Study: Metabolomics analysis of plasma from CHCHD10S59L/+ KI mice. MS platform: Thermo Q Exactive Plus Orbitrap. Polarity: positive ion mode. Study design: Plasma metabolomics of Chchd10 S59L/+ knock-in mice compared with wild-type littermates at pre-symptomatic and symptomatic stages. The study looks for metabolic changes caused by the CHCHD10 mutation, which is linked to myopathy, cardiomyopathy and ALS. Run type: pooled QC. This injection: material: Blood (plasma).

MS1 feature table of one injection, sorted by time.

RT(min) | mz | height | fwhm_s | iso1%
9.78 | 337.098 | 4.5e5 | 3 | 31
9.79 | 526.333 | 6.7e5 | 1 | 56
9.79 | 185.033 | 1.4e6 | 3 | -
9.79 | 88.076 | 1.4e6 | 9 | -
9.79 | 102.056 | 5.1e5 | 5 | -
9.79 | 461.186 | 4.5e5 | 3 | -
9.79 | 152.032 | 4.0e5 | 3 | -
9.79 | 483.155 | 3.7e5 | 3 | -
9.80 | 104.108 | 2.8e6 | 1 | -
9.80 | 169.059 | 2.3e6 | 3 | 6
9.80 | 428.713 | 6.4e5 | 3 | 44
9.80 | 792.499 | 5.9e5 | 3 | 82
9.80 | 110.009 | 8.5e5 | 5 | -
9.80 | 151.048 | 5.3e5 | 3 | -
9.80 | 101.072 | 2.5e6 | 4 | -
9.80 | 171.077 | 2.0e6 | 6 | -
9.80 | 689.383 | 6.3e5 | 3 | 48
9.80 | 345.195 | 4.5e5 | 4 | 50
9.80 | 615.852 | 4.0e5 | 3 | -
9.81 | 651.411 | 5.1e5 | 3 | -
9.81 | 790.994 | 1.9e6 | 2 | 95
9.81 | 148.074 | 6.6e5 | 5 | -
9.82 | 688.381 | 1.4e6 | 3 | -
9.82 | 588.317 | 8.2e5 | 3 | 49
9.82 | 344.693 | 8.1e5 | 3 | 28
9.82 | 149.081 | 7.7e5 | 3 | -
9.82 | 615.352 | 6.2e5 | 2 | -
9.82 | 230.096 | 3.8e5 | 3 | -
9.83 | 520.032 | 8.1e5 | 3 | 27
9.83 | 524.372 | 2.5e6 | 4 | -
9.83 | 519.827 | 1.9e6 | 3 | 15
9.83 | 778.993 | 1.3e6 | 3 | 93
9.83 | 468.309 | 1.1e6 | 3 | -
9.83 | 112.076 | 6.4e5 | 9 | -
9.83 | 570.342 | 6.0e5 | 6 | -
9.83 | 520.661 | 5.8e5 | 2 | -
9.84 | 98.985 | 1.0e6 | 2 | -
9.84 | 502.329 | 9.7e5 | 3 | -
9.84 | 560.297 | 1.1e6 | 3 | -
9.85 | 143.082 | 1.5e6 | 4 | -
9.85 | 520.653 | 6.9e5 | 2 | 34
9.85 | 582.378 | 4.4e5 | 3 | -
9.85 | 496.060 | 5.4e5 | 3 | -
9.85 | 391.285 | 3.7e5 | 4 | -
9.85 | 332.694 | 5.8e5 | 2 | -
9.86 | 564.316 | 1.5e6 | 6 | -
9.86 | 766.994 | 1.2e6 | 2 | 125
9.86 | 144.066 | 1.5e6 | 18 | -
9.86 | 566.310 | 6.6e5 | 4 | -
9.87 | 125.000 | 2.0e6 | 5 | -
9.87 | 508.325 | 1.3e6 | 5 | -
9.87 | 58.065 | 4.8e5 | 3 | -
9.87 | 98.985 | 1.7e6 | 4 | -
9.88 | 755.995 | 1.5e6 | 5 | -
9.88 | 522.798 | 7.2e5 | 3 | -
9.88 | 565.319 | 7.0e5 | 3 | -
9.88 | 147.085 | 6.8e5 | 5 | -
9.88 | 496.628 | 1.7e6 | 4 | 31
9.88 | 496.645 | 5.5e5 | 4 | -
9.88 | 105.111 | 3.5e5 | 7 | -
9.89 | 496.046 | 1.7e6 | 4 | 32
9.89 | 160.097 | 1.4e6 | 5 | -
9.89 | 754.993 | 2.7e6 | 4 | 83
9.89 | 151.116 | 6.2e5 | 7 | -
9.89 | 495.469 | 3.4e5 | 3 | -
9.90 | 756.496 | 6.8e5 | 4 | -
9.90 | 149.101 | 9.9e5 | 21 | -
9.90 | 72.082 | 5.4e5 | 3 | -
9.91 | 523.360 | 4.9e5 | 3 | -
9.91 | 83.061 | 1.8e6 | 6 | -
9.91 | 595.258 | 8.0e5 | 2 | -
9.92 | 508.827 | 5.4e5 | 6 | -
9.92 | 171.149 | 5.3e5 | 15 | -
9.92 | 766.487 | 3.9e5 | 2 | -
9.92 | 215.085 | 3.4e5 | 5 | -
9.92 | 538.352 | 5.8e5 | 4 | -
9.92 | 569.329 | 3.4e5 | 3 | -
9.93 | 136.112 | 4.3e5 | 12 | -
9.93 | 522.358 | 1.9e6 | 3 | -
9.93 | 200.092 | 6.1e5 | 4 | -
9.93 | 74.097 | 5.8e5 | 2 | -
9.93 | 758.573 | 5.2e5 | 1 | -
9.93 | 568.325 | 1.1e6 | 3 | -
9.93 | 506.819 | 4.3e5 | 1 | -
9.94 | 497.160 | 1.3e6 | 3 | 22
9.94 | 279.171 | 9.3e5 | 3 | 15
9.94 | 668.416 | 6.1e5 | 3 | -
9.94 | 506.324 | 3.6e5 | 3 | -
9.95 | 287.111 | 7.2e5 | 3 | -
9.97 | 72.082 | 7.8e5 | 3 | -
9.97 | 159.113 | 5.9e5 | 4 | 8
9.98 | 564.368 | 4.5e5 | 5 | 32
9.99 | 584.336 | 2.3e6 | 4 | 32
9.99 | 248.150 | 9.4e5 | 4 | 14
10.00 | 520.281 | 9.5e5 | 3 | 31
10.00 | 61.041 | 5.5e5 | 2 | -
10.00 | 547.387 | 3.8e5 | 3 | -
10.01 | 504.307 | 9.5e5 | 3 | 29
10.01 | 530.360 | 4.3e5 | 3 | 26
10.01 | 316.224 | 1.2e6 | 4 | 18
